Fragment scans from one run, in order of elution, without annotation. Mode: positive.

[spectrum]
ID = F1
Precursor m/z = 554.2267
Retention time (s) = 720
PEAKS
355.1126=100.0
223.0892=87.4
299.0975=78.7
225.0688=74.6
285.0448=49.2
356.1133=35.7
357.1070=18.8
300.0973=18.5
281.0850=16.1
267.0360=15.7

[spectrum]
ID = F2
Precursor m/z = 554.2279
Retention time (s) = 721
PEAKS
299.0987=100.0
223.0909=97.3
355.1132=94.5
225.0708=75.8
285.0444=66.0
356.1130=35.6
300.0990=29.2
357.1127=17.9
281.0853=17.4
267.0301=16.9

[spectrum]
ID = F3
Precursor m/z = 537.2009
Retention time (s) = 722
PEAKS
282.3135=100.0
355.1164=45.8
285.0453=42.9
225.0706=41.9
299.0975=24.5
356.1045=15.2
283.3133=14.7
269.0131=14.6
287.0381=13.3
299.3439=12.6

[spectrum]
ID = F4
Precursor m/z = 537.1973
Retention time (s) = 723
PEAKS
282.3134=100.0
281.3301=23.4
461.3416=17.2
225.0797=14.7
285.0484=14.2
283.3189=13.3
299.3386=13.0
299.1031=11.5
123.0547=11.3
285.0790=7.1

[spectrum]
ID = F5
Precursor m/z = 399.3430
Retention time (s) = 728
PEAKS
291.2076=100.0
336.2693=98.2
243.1010=82.5
111.0985=65.5
397.3459=65.0
234.1339=57.0
154.8889=56.1
353.2555=52.0
278.1475=49.8
343.2510=47.5

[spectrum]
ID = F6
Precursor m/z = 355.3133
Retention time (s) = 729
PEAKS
166.1165=100.0
113.0331=78.9
353.2638=67.3
319.2206=65.5
168.1241=61.4
308.1496=56.7
173.0935=56.1
194.0665=55.0
202.1477=55.0
310.2529=54.4

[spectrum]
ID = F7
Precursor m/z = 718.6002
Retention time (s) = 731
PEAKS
577.5891=100.0
575.5732=49.8
578.5945=45.5
576.5752=18.8
265.2874=7.7
95.0972=7.5
239.2712=7.4
579.5975=6.8
135.1340=5.6
308.3328=4.8

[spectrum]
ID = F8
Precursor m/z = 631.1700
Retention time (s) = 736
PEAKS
355.1177=100.0
299.0945=81.1
359.0733=71.6
223.0886=60.8
225.0715=45.4
357.1156=39.1
285.0501=38.9
356.1088=35.4
300.0940=33.7
224.0824=31.0

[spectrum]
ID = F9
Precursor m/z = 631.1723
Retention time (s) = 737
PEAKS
223.0910=100.0
299.0962=73.9
355.1122=63.3
225.0708=38.9
267.0315=38.6
371.1531=38.6
285.0396=36.8
300.1032=35.3
356.1142=34.4
357.1122=23.6

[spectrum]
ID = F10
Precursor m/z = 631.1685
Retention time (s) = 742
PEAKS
355.1122=100.0
223.0903=68.4
285.0410=63.7
299.0918=50.4
357.1110=40.1
225.0703=39.6
359.0649=35.6
301.0999=34.8
356.1146=31.6
360.0706=18.7

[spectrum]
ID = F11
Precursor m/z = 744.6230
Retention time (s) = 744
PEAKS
603.6080=100.0
604.6104=33.3
120.9882=19.1
164.0275=16.6
135.1324=12.9
265.2864=12.3
124.0910=10.0
578.6039=9.4
257.0878=9.0
339.1822=8.9

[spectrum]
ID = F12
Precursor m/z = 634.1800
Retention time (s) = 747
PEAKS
632.1898=100.0
631.1895=89.4
357.1089=72.7
358.1114=51.3
225.0872=37.8
223.0912=31.9
355.1160=29.9
287.0414=26.2
301.0911=25.3
299.0939=25.1

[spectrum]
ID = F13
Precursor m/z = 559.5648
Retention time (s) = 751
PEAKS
557.5280=100.0
402.2341=98.7
259.1277=88.6
557.4866=86.6
517.3554=85.2
169.1143=83.9
193.1021=77.1
217.1017=75.2
338.1858=73.2
195.1238=65.8

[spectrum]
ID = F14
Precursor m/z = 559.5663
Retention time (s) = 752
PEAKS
223.1186=100.0
359.2144=97.3
118.9828=89.4
325.1841=87.7
120.0980=84.2
517.3345=77.2
123.0948=72.8
501.3989=72.8
459.1860=71.9
253.1467=71.0

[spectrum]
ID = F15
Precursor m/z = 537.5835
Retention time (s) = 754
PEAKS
282.3131=100.0
283.3148=17.8
299.3416=15.9
281.3294=12.3
300.3503=6.9
461.3180=4.4
283.0616=3.2
254.2796=3.1
485.3666=3.0
440.1962=2.8

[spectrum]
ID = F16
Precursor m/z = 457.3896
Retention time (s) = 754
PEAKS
305.1444=100.0
343.1423=85.5
294.1504=78.3
129.0936=77.0
191.2040=67.8
124.0569=64.5
212.1117=63.8
230.1422=63.8
206.1194=63.2
283.1288=61.8

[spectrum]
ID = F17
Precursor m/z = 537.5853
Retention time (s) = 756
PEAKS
282.3123=100.0
281.3271=21.4
283.3146=19.5
299.3390=15.3
461.3245=5.4
283.0727=5.1
284.0721=3.6
284.3141=3.3
265.1329=2.9
245.1365=2.5

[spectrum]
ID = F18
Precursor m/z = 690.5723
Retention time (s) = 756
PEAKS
549.5545=100.0
551.5663=36.0
550.5524=32.3
239.2626=15.2
97.1134=14.5
173.0954=13.2
109.1130=11.2
280.2945=8.1
119.0994=7.7
198.2138=7.7

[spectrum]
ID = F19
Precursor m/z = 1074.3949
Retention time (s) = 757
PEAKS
355.1124=100.0
371.1403=49.4
373.1344=36.3
356.1121=35.7
359.0740=33.9
429.1386=32.4
445.1724=23.4
299.0962=18.9
225.0750=15.5
360.0704=15.1

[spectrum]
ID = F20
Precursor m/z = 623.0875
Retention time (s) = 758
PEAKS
540.0679=100.0
558.0828=40.1
394.0170=33.7
478.0420=29.5
476.0500=25.0
456.0427=20.6
414.0278=17.2
541.0754=12.8
416.0227=9.7
269.9664=9.4

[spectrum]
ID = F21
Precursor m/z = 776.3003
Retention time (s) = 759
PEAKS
355.1146=100.0
223.0866=40.6
299.0943=36.4
356.1117=35.8
359.0665=33.5
371.1397=22.6
167.0742=21.6
285.0435=21.5
373.1255=19.6
429.1426=19.3

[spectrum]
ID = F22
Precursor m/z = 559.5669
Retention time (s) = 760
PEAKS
101.0771=100.0
97.1087=93.7
148.0975=83.4
229.1779=81.9
557.4633=80.3
522.3267=78.7
325.1190=76.4
339.1958=74.8
358.1675=71.6
557.6420=70.9

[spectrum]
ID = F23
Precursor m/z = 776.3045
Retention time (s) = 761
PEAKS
355.1109=100.0
299.0977=57.6
359.0696=39.6
223.0876=31.4
356.1139=28.2
225.0708=26.7
360.0724=17.9
285.0461=17.5
371.1496=16.8
300.1005=15.5

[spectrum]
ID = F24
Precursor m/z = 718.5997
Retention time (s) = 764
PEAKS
577.5839=100.0
578.5905=64.4
575.5712=53.6
576.5703=37.5
579.5948=16.0
265.2864=15.7
123.1298=12.8
325.1204=12.0
607.4726=12.0
715.7277=9.5

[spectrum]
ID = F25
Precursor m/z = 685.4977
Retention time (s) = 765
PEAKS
683.3666=100.0
683.4239=97.0
497.3261=83.0
609.4671=75.7
404.2482=73.3
553.4045=71.5
133.0965=67.9
627.5650=67.2
408.2917=66.1
248.1131=65.4

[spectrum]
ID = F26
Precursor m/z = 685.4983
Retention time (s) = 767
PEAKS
497.3321=100.0
682.3628=97.9
496.3328=96.8
218.0112=89.4
421.1899=83.5
591.3827=83.5
553.3923=78.2
355.1245=71.3
665.5453=70.2
312.3391=67.0

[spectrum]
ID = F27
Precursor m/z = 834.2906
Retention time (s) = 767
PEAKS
355.1103=100.0
299.0967=54.2
223.0896=52.1
371.1486=26.9
359.0783=23.1
429.1327=21.4
357.1172=18.6
356.1074=18.5
281.0765=16.6
285.0394=15.8

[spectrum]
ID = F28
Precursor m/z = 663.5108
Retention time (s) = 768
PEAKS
495.3198=100.0
608.4706=39.4
439.2558=28.2
496.3241=25.6
551.4012=24.1
440.2663=22.6
607.4647=15.6
552.3955=11.7
661.5248=11.6
117.1029=10.9

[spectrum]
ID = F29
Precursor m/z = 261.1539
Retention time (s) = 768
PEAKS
245.0910=100.0
178.1269=73.7
135.1060=71.5
189.1301=63.5
181.0944=62.0
122.0945=59.1
187.1197=57.6
222.1346=49.6

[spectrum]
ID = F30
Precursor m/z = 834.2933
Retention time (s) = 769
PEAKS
355.1129=100.0
299.0973=72.9
371.1423=58.8
359.0743=42.3
356.1140=35.2
223.0886=33.8
357.1096=26.8
225.0702=24.7
300.1004=24.1
429.1325=22.5

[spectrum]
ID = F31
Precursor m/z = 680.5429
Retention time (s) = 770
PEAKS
495.3238=100.0
551.3916=72.7
607.4603=50.8
663.5350=29.6
439.2531=22.8
552.3915=21.8
608.4604=21.4
496.3291=21.3
664.5591=10.2
553.4042=9.5

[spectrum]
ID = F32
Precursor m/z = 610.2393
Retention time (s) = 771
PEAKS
355.1100=100.0
239.1214=63.1
299.0958=52.0
285.0450=48.4
356.1111=34.8
167.0744=25.8
419.0446=24.9
357.1101=24.1
300.0981=20.7
240.1228=16.7

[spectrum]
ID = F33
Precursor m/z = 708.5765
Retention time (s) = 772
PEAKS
357.1050=100.0
551.3920=86.5
495.3226=79.2
356.1090=70.9
301.0891=67.5
362.0649=67.0
358.1077=65.5
607.4518=65.1
361.0700=64.6
663.5284=54.4

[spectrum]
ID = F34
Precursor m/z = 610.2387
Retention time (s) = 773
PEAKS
355.1122=100.0
239.1240=57.5
299.0976=53.4
285.0422=45.2
356.1132=35.4
240.1255=20.8
167.0752=19.3
357.1039=17.9
419.0435=17.1
300.0977=14.8

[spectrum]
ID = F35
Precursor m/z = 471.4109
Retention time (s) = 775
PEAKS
471.4175=100.0
469.2582=12.1
211.1293=7.5
95.1006=5.8
427.3503=5.3
242.1151=4.8
469.2117=4.8
183.1240=4.6
181.0979=4.5
223.1251=4.2

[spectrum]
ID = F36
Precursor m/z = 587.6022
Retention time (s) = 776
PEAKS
585.5150=100.0
584.3786=66.3
211.1701=63.5
308.0988=62.9
129.0691=62.4
531.4269=61.8
123.0647=59.0
474.4685=57.8
135.1364=57.3
209.1265=56.2

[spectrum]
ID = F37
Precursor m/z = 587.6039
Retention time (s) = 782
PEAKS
349.1534=100.0
585.6149=89.7
529.3907=84.6
585.5037=82.0
292.2959=80.3
321.2123=79.5
489.3496=79.5
287.1183=77.8
284.1113=70.9
279.0397=70.1

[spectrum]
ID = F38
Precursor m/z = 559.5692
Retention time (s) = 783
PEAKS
128.0867=100.0
232.0520=100.0
289.0143=83.1
501.4071=83.1
189.0285=81.4
379.1064=77.5
199.1108=75.8
325.2036=71.7
297.1612=71.0
337.1604=66.9

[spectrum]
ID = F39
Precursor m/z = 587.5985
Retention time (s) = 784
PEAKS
585.5356=100.0
251.0972=68.5
585.4846=67.4
197.1712=59.2
231.1414=58.2
547.2973=55.4
585.3419=51.6
192.0523=51.1
263.1709=51.1
195.1148=49.5

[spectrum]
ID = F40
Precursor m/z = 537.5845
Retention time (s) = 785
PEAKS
282.3112=100.0
281.3280=26.2
283.3104=19.8
535.4197=6.5
299.3429=6.3
245.1036=5.2
365.2222=4.8
300.3436=4.8
331.2641=4.5
254.2767=3.9

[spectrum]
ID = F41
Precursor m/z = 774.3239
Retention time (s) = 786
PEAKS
355.1137=100.0
299.0974=72.9
359.0730=56.3
356.1144=37.8
285.0450=32.0
371.1498=31.7
225.0654=31.6
223.0900=25.9
357.1104=23.3
429.1486=20.4

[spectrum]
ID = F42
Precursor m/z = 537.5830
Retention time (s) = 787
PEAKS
282.3124=100.0
283.3144=19.6
281.3311=13.0
299.3493=8.3
461.3379=7.2
535.3947=5.9
110.1163=5.4
193.0245=4.9
283.0616=4.9
485.3735=4.5

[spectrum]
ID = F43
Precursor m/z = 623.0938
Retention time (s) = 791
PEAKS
623.1029=100.0
540.0699=73.8
478.0409=42.1
558.0830=40.8
476.0498=22.2
456.0400=15.2
458.0458=10.8
416.0209=10.6
291.9743=10.5
414.0174=10.0

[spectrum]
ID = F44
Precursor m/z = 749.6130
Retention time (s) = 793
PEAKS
197.1001=100.0
298.2067=63.6
747.1023=63.0
634.5510=59.3
268.1501=57.4
345.0703=54.9
353.1124=54.9
239.2710=54.3
306.0721=53.7
398.1454=53.1

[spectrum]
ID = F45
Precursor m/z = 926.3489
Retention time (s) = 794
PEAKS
355.1118=100.0
359.0708=49.1
299.1012=40.8
356.1119=40.6
371.1423=36.0
429.1498=34.3
431.1393=20.2
445.1761=19.8
373.1342=19.3
300.0973=19.0

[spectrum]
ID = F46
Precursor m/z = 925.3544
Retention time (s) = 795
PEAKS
355.1106=100.0
356.1089=31.9
371.1486=30.2
359.0720=25.3
357.1075=23.6
429.1362=22.9
299.0919=20.8
361.0697=17.9
445.1703=17.2
285.0454=15.8

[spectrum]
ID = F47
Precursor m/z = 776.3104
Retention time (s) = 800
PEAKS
355.1100=100.0
299.0946=47.5
356.1140=31.3
359.0692=28.6
300.0937=24.3
373.1333=20.9
223.0894=20.1
285.0406=19.8
429.1234=17.2
371.1502=14.7

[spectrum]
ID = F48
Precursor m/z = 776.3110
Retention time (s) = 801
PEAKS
355.1118=100.0
299.0975=59.4
359.0707=40.3
356.1150=29.8
285.0436=28.7
223.0904=23.6
371.1450=22.7
225.0709=18.0
303.0569=17.9
357.1127=16.6

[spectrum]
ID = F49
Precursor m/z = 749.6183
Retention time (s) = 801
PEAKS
747.6292=100.0
313.0742=88.3
197.1069=86.0
110.1239=80.9
215.1994=78.0
200.1073=74.3
119.1037=73.5
211.0732=72.8
252.1478=72.8
493.5481=72.8

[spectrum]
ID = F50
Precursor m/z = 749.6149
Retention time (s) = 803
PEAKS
635.1398=100.0
212.1788=86.3
747.4509=84.2
221.1449=82.9
375.3898=82.9
747.6327=78.1
205.2165=76.7
548.1216=67.1
417.2987=66.5
695.4758=65.1

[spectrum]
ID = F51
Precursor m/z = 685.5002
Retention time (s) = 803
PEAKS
359.0665=100.0
665.5484=85.9
360.0668=63.0
496.3282=60.3
159.0636=57.1
328.1180=56.0
360.2756=56.0
617.1029=54.9
247.1040=54.3
227.0664=52.2

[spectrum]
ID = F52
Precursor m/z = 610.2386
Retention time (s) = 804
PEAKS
355.1100=100.0
299.0933=48.9
239.1225=46.4
285.0430=39.3
419.0461=33.0
167.0730=30.3
300.0964=28.8
356.1053=23.3
303.0574=20.5
357.1111=19.8

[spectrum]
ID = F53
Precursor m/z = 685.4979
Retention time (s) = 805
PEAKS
553.4012=100.0
552.4009=90.2
665.5319=82.3
324.1779=77.1
284.0406=76.5
496.3276=73.1
133.0010=68.6
123.0536=65.1
181.1113=61.7
343.1233=60.6

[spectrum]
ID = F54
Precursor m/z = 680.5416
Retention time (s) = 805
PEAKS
607.4578=100.0
551.3871=77.3
495.3211=76.4
663.5314=55.8
496.3311=38.3
552.3879=33.4
608.4609=32.7
664.5270=24.1
439.2504=23.9
665.5353=18.2

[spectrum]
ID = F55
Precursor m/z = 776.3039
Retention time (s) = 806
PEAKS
355.1118=100.0
299.0971=53.3
359.0705=41.5
356.1125=39.2
223.0901=38.1
371.1460=32.9
285.0425=26.8
429.1386=24.5
357.1093=23.0
360.0710=16.7

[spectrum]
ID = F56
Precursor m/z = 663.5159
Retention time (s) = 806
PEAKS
495.3239=100.0
607.4577=32.6
551.3961=32.3
439.2608=22.4
552.3931=17.9
496.3307=15.6
440.2644=13.1
383.1878=12.9
503.3752=9.9
608.4575=9.4

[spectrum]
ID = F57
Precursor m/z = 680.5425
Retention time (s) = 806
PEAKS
495.3201=100.0
551.3910=85.2
607.4590=77.7
663.5303=42.9
496.3329=32.0
608.4615=31.4
439.2511=27.6
664.5283=26.8
552.3878=25.4
665.5402=15.5

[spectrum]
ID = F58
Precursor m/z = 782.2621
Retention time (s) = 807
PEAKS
357.1094=100.0
361.0699=91.8
356.1094=91.5
355.1107=84.8
359.0669=60.9
299.0995=54.3
358.1063=53.0
300.0935=52.9
301.0997=45.9
223.0893=42.6

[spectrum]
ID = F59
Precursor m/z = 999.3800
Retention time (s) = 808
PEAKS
355.1101=100.0
371.1476=57.6
359.0716=43.0
429.1409=42.0
299.0967=39.8
356.1128=37.3
445.1738=24.7
357.1112=22.1
372.1489=20.1
373.1334=18.0

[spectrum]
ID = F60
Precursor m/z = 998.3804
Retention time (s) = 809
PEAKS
355.1095=100.0
371.1431=49.0
359.0692=46.8
299.0949=41.3
356.1099=39.6
429.1383=38.3
445.1696=17.5
372.1444=16.5
357.1093=16.2
360.0679=14.4

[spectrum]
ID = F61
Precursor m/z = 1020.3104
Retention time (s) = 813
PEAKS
115.1049=100.0
361.1601=94.4
730.2005=92.5
263.0326=89.7
345.1781=77.6
264.1268=74.8
455.2719=74.8
221.1028=70.1
573.0499=69.1
196.1640=66.4

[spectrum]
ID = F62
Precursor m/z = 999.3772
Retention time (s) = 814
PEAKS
355.1102=100.0
371.1439=42.8
359.0689=40.0
299.0953=38.8
356.1109=33.6
429.1368=31.4
357.1068=21.2
223.0887=17.6
372.1430=16.5
360.0699=14.5

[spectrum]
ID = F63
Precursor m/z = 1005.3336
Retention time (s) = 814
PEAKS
355.1093=100.0
357.1093=91.3
356.1117=69.3
1003.3558=64.1
358.1100=41.3
299.0954=37.2
373.1396=35.4
361.0663=35.4
371.1393=33.9
431.1364=31.3

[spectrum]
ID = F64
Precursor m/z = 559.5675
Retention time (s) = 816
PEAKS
322.2713=100.0
114.0649=91.7
340.2899=86.1
557.5612=78.3
149.0853=62.2
295.1856=52.6
121.1071=50.0
133.0052=44.8
557.6475=43.5
96.0580=42.2

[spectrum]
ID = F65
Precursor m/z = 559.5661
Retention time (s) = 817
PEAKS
322.2672=100.0
132.0806=96.2
340.2902=75.1
358.2962=55.8
259.1382=52.4
207.1642=49.4
343.2968=44.6
231.1569=44.2
387.1006=42.9
97.0743=41.6

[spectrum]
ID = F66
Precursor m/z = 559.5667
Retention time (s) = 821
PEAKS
557.5508=100.0
275.1537=90.0
157.1416=89.1
473.1797=83.7
426.9968=79.1
173.1034=74.4
177.1149=74.4
514.3433=74.4
145.1164=73.7
333.0399=69.8

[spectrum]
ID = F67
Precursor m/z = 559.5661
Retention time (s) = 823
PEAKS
557.5567=100.0
133.0824=86.3
358.1501=80.2
499.2809=79.4
123.0438=76.4
557.5096=74.0
203.0948=68.0
383.2348=66.4
443.2112=66.4
214.1213=65.7

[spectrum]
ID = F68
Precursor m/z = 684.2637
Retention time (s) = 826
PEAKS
359.0695=100.0
355.1105=50.3
239.1222=49.0
429.1398=43.6
225.0681=36.2
167.0737=33.1
360.0693=32.4
299.0962=23.2
341.0551=21.3
285.0417=21.1

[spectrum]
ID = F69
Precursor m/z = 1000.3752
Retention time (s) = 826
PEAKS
355.1118=100.0
371.1455=40.2
429.1382=39.1
359.0677=34.5
299.0946=31.5
356.1089=29.8
445.1726=25.0
430.1386=21.3
357.1126=18.8
223.0881=18.6

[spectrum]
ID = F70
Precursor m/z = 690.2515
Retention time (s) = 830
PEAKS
361.0683=100.0
431.1350=57.8
357.1091=57.6
239.1208=55.7
432.1347=55.6
359.0679=55.2
362.0681=52.1
360.0688=48.3
167.0746=46.5
241.1194=41.3

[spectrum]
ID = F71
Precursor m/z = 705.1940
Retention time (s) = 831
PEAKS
357.0934=100.0
578.3913=96.7
298.0071=86.0
646.9941=85.2
117.1017=83.5
123.0626=82.7
269.1795=82.7
586.3872=81.8
365.1014=79.4
203.0637=78.5

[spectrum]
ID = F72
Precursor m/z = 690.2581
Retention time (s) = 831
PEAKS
361.0668=100.0
360.0674=63.2
432.1395=59.1
359.0676=57.9
357.1090=56.8
362.0674=56.3
239.1222=55.0
431.1352=54.8
167.0730=54.0
240.1214=46.9

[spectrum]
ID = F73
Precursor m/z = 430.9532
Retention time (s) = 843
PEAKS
158.9833=100.0
226.9801=21.3
429.3787=10.4
101.0833=10.1
429.3380=9.7
169.0141=8.3
175.0469=8.2
260.1283=8.2
303.0729=7.7
226.0353=7.1

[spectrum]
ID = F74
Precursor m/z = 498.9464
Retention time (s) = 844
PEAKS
158.9805=100.0
226.9768=64.3
248.0208=24.3
222.0371=11.1
227.9695=7.1
161.0309=6.6
160.0489=5.4
194.0344=5.4
236.9569=5.2
497.3274=5.0

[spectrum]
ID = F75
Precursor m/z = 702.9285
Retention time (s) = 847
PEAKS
226.9761=100.0
158.9834=23.1
362.9702=11.0
294.9718=7.6
430.9613=7.5
248.0153=3.0
685.5223=1.9
294.9001=1.7
216.9511=1.7
227.9785=1.6

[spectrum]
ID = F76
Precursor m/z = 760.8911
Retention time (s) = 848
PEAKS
226.9769=100.0
216.9449=33.3
758.0999=19.5
352.9362=18.5
757.6107=17.6
158.9819=15.3
218.9443=14.4
362.9647=13.8
354.9359=9.8
758.6084=8.4

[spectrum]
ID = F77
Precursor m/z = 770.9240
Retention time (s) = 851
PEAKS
226.9764=100.0
362.9672=27.7
430.9619=19.4
158.9808=14.8
294.9711=5.7
498.9543=3.4
363.9736=2.0
228.9790=1.9
566.9564=1.8
227.9804=1.5

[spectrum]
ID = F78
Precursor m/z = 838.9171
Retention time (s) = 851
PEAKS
226.9760=100.0
362.9676=44.9
430.9622=39.0
294.9720=12.1
498.9592=10.4
158.9812=8.8
566.9504=5.6
227.9772=3.3
363.9709=2.8
634.9499=2.1

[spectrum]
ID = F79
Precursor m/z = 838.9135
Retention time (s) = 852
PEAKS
226.9765=100.0
362.9661=37.6
430.9622=30.9
294.9705=10.1
158.9817=9.6
498.9596=6.1
566.9543=5.1
227.9800=3.6
363.9722=3.1
431.9647=2.2

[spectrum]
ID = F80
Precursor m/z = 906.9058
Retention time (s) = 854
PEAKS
226.9774=100.0
430.9633=67.3
362.9634=49.3
498.9564=25.3
158.9837=16.8
294.9705=12.4
566.9491=9.2
363.9700=8.0
634.9465=6.5
431.9658=5.4

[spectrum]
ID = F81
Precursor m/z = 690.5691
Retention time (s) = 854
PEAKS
549.5485=100.0
550.5510=39.9
551.5647=21.2
239.2608=6.9
216.9454=6.5
226.9783=6.5
280.2957=6.1
237.2536=6.1
121.1138=6.0
552.5641=4.5

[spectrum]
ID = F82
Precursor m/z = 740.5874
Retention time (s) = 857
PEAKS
164.0233=100.0
603.5878=78.7
599.5551=54.7
577.5670=52.9
740.5900=43.7
120.9753=43.6
697.5486=36.6
738.5683=24.8
575.5511=23.4
597.5368=22.6

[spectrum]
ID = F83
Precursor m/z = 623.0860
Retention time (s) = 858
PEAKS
623.0859=100.0
540.0543=76.8
478.0317=26.4
394.0045=23.8
476.0365=20.8
558.0647=20.7
456.0246=13.9
541.0492=12.5
416.0046=11.1
414.0172=9.8

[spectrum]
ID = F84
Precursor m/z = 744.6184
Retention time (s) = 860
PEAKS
603.5892=100.0
604.5908=45.8
164.0250=21.3
605.5828=15.2
265.2747=14.1
191.1976=9.5
741.6000=8.3
308.3197=8.2
600.5594=8.2
109.1146=6.8

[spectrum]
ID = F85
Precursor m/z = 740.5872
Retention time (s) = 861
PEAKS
603.5911=100.0
164.0225=92.7
577.5681=44.9
599.5444=28.1
120.9751=25.8
600.5508=23.6
578.5641=19.2
698.5380=18.0
597.5293=15.2
697.5522=14.5

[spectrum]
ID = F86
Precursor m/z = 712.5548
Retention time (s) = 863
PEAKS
575.5603=100.0
549.5417=45.1
164.0237=34.5
571.5155=21.0
572.5316=18.0
120.9767=14.6
576.5708=13.1
265.2686=11.9
550.5699=11.6
669.5153=11.5

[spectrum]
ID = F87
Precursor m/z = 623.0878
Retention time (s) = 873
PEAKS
623.0894=100.0
540.0538=87.4
478.0337=37.5
558.0661=31.7
394.0058=25.5
476.0363=23.5
456.0285=19.9
414.0110=17.6
416.0082=15.1
541.0576=14.4

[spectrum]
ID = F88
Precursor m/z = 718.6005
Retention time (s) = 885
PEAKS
577.5688=100.0
578.5652=20.9
576.5515=20.1
653.7382=16.5
575.5579=15.5
128.0840=11.7
439.2475=10.8
543.8347=10.6
679.0036=10.3
579.2708=10.2

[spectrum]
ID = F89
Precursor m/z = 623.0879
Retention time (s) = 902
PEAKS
623.0880=100.0
540.0550=97.5
478.0322=35.6
558.0667=26.3
476.0344=23.6
394.0059=22.9
456.0278=20.1
414.0149=13.4
416.0119=12.7
541.0577=10.7

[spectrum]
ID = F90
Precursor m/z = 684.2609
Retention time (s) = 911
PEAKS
622.0887=100.0
359.0592=17.9
429.1304=13.7
623.0842=13.3
239.1157=13.1
355.0904=12.3
229.1738=11.7
624.0974=10.0
462.1912=9.8
167.0670=9.2

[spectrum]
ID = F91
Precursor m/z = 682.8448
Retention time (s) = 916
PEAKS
622.0813=100.0
359.0641=23.0
299.0887=14.2
429.1294=13.6
110.0822=11.6
285.0437=9.9
623.0962=9.5
324.1601=9.1
355.1230=8.9
657.8785=8.8

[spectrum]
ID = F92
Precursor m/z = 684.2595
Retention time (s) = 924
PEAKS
622.0868=100.0
355.1048=14.3
361.0562=13.8
359.0611=13.7
540.0588=12.3
623.0917=11.4
179.1371=10.8
524.6963=9.0
510.0950=8.9
152.0644=8.7

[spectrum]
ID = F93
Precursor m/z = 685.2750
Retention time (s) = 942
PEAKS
622.0867=100.0
623.0961=17.1
239.1176=15.1
359.0662=14.5
129.1217=13.5
152.0697=12.5
267.0192=10.5
507.4812=10.3
596.2353=10.1
429.1234=9.6

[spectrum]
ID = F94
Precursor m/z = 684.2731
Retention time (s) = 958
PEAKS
622.0853=100.0
623.0854=21.9
429.1296=12.3
359.0612=11.6
540.0516=7.8
360.0750=6.5
239.1084=6.5
341.0596=6.4
648.1156=5.8
570.7571=5.7

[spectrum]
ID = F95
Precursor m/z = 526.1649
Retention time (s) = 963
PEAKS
152.0692=100.0
314.1378=58.4
194.0836=48.4
278.1164=28.1
176.0723=24.8
164.0672=13.1
296.1245=10.0
260.0990=9.0
315.1357=8.1
456.0079=6.6

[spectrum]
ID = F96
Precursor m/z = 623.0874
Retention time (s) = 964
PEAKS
623.0880=100.0
540.0540=84.0
478.0316=32.7
558.0674=29.3
476.0367=22.5
394.0054=21.8
456.0285=18.9
414.0137=12.1
416.0086=12.0
331.9828=11.5

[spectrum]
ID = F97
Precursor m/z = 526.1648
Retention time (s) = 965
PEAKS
152.0702=100.0
314.1372=90.2
194.0833=40.0
176.0729=18.2
296.1319=17.9
278.1124=15.1
315.1387=10.2
153.0732=9.3
230.0883=8.6
260.1110=8.4

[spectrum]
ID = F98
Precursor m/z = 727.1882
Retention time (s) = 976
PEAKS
152.0696=100.0
364.0963=30.8
153.0738=10.2
365.1003=5.9
622.0922=3.0
617.6099=1.9
97.0360=1.7
536.9844=1.6
248.1033=1.6
386.0818=1.5

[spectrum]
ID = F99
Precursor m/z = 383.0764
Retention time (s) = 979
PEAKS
152.0707=100.0
306.0177=58.3
174.0528=24.8
288.0067=20.7
153.0696=14.9
120.9760=13.9
324.0285=13.2
268.0565=9.8
136.9440=8.8
235.0151=8.8

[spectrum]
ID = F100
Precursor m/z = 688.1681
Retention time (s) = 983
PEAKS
152.0704=100.0
153.0714=16.2
364.0914=15.4
431.1115=5.3
314.1395=5.3
597.0502=4.9
656.7931=4.6
97.0388=4.4
102.0596=4.3
430.5154=4.3

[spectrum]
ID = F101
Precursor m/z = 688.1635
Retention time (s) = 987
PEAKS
152.0693=100.0
364.0983=18.4
153.0722=10.4
314.1414=4.7
360.0671=2.6
306.0188=2.0
442.1556=1.9
175.0526=1.9
240.1226=1.9
514.6938=1.9

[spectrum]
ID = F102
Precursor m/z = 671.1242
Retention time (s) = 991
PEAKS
347.0552=100.0
152.0672=26.7
623.0919=19.5
348.0646=13.1
97.0370=13.0
249.0624=10.0
312.1378=9.0
624.0792=8.5
622.0710=7.9
397.0152=7.3

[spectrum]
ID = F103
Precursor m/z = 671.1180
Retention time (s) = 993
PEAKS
347.0566=100.0
136.0760=17.5
348.0547=16.1
623.0822=16.1
120.9765=15.2
119.0192=10.4
399.0572=9.8
622.0795=9.4
624.0997=8.2
253.0313=7.1

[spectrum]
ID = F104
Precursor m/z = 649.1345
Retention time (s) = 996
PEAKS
97.0375=100.0
325.0768=31.4
213.0322=27.5
227.0875=10.9
297.0754=9.0
445.7404=8.5
506.9236=8.4
336.1214=8.1
412.1930=8.0
364.0934=7.9

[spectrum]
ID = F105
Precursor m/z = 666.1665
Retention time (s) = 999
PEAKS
622.0895=100.0
97.0391=47.2
213.0380=34.0
325.0765=28.1
540.0623=14.7
623.0881=13.7
540.0109=9.1
400.0735=9.0
98.0385=8.3
189.1155=8.1

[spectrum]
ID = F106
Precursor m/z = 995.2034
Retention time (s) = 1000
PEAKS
347.0562=100.0
671.1202=15.4
152.0683=12.5
325.0698=7.5
978.0079=5.5
348.0563=5.2
808.7399=5.0
413.2162=4.8
311.0960=4.6
343.7982=4.1

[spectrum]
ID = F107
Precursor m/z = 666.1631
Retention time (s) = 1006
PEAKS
622.0829=100.0
97.0381=36.5
325.0673=29.2
136.0743=18.2
623.0814=16.8
342.0075=8.5
652.2885=7.0
326.0719=6.9
228.0839=6.8
102.0685=6.6

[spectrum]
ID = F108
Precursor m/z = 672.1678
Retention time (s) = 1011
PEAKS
152.0700=100.0
347.0609=86.5
235.0161=15.2
348.0935=11.5
153.0704=11.4
112.0581=8.8
624.0959=7.4
116.0782=7.3
267.0733=7.0
298.1406=7.0

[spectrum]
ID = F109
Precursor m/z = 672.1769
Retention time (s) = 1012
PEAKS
152.0690=100.0
347.0571=44.0
348.0989=11.3
348.0522=9.0
347.0132=8.3
120.9771=8.0
168.0733=7.5
420.1069=6.5
632.3365=5.5
235.0236=5.2

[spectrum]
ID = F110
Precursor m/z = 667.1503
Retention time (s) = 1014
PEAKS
622.0887=100.0
97.0362=24.1
325.0648=14.8
152.0626=12.2
347.0654=9.9
623.0857=8.9
540.0538=6.9
112.0549=6.4
304.0490=6.4
282.1071=5.9

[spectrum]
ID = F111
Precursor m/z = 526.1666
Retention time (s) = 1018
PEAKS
152.0692=100.0
314.1349=30.3
296.1236=24.1
278.1162=21.0
194.0817=17.6
178.0817=11.3
176.0715=7.7
112.0610=6.5
348.1159=6.2
315.1426=6.0

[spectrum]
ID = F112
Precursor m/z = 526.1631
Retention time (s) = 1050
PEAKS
152.0704=100.0
314.1378=81.8
176.0708=23.8
194.0819=20.5
296.1269=20.4
153.0722=15.3
278.1088=13.2
192.0650=6.6
232.1015=6.5
315.1425=6.0

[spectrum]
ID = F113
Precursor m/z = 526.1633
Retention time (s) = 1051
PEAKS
152.0711=100.0
314.1378=50.2
194.0829=37.2
278.1107=14.3
176.0710=13.9
153.0673=13.8
213.0397=13.1
296.1287=9.9
260.1026=9.7
315.1463=8.9

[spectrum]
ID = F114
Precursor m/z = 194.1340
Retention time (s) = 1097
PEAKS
135.0561=100.0
107.0583=62.3
194.1344=11.5
136.0586=5.7
108.0602=4.0
153.0195=3.2
171.0302=3.0
105.0797=2.4
109.0625=2.2
106.0831=2.0

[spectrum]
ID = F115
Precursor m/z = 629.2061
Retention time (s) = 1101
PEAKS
152.0690=100.0
478.1422=31.8
181.0672=24.5
97.0349=22.0
254.1054=19.7
120.0918=16.1
479.1389=16.0
153.0684=15.4
136.0885=12.4
327.0774=11.9

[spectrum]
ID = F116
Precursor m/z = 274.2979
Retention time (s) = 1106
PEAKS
274.2970=100.0
256.2868=17.3
106.0947=8.3
212.2534=5.6
205.1110=4.3
188.0409=2.8
223.1505=2.5
260.0019=2.5
95.0704=2.4
230.1574=2.2

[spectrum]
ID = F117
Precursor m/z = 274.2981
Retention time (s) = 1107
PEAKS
274.2986=100.0
256.2841=12.9
106.0954=7.3
257.2885=6.7
102.1007=4.8
230.2698=3.5
107.0562=2.0
174.1546=1.7
146.0362=1.6
272.1844=1.3

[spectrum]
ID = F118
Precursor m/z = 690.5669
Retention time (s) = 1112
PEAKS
549.5372=100.0
550.5349=42.0
551.5472=24.1
552.5635=19.3
254.1098=17.4
239.2570=13.6
311.2840=12.6
209.1001=11.1
282.3104=8.4
344.1048=7.4

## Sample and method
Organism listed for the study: Colostethus panamansis
MS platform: maXis
Setting: dorsal skin
Medium: R2A broth
Extract: ethyl acetate
Title: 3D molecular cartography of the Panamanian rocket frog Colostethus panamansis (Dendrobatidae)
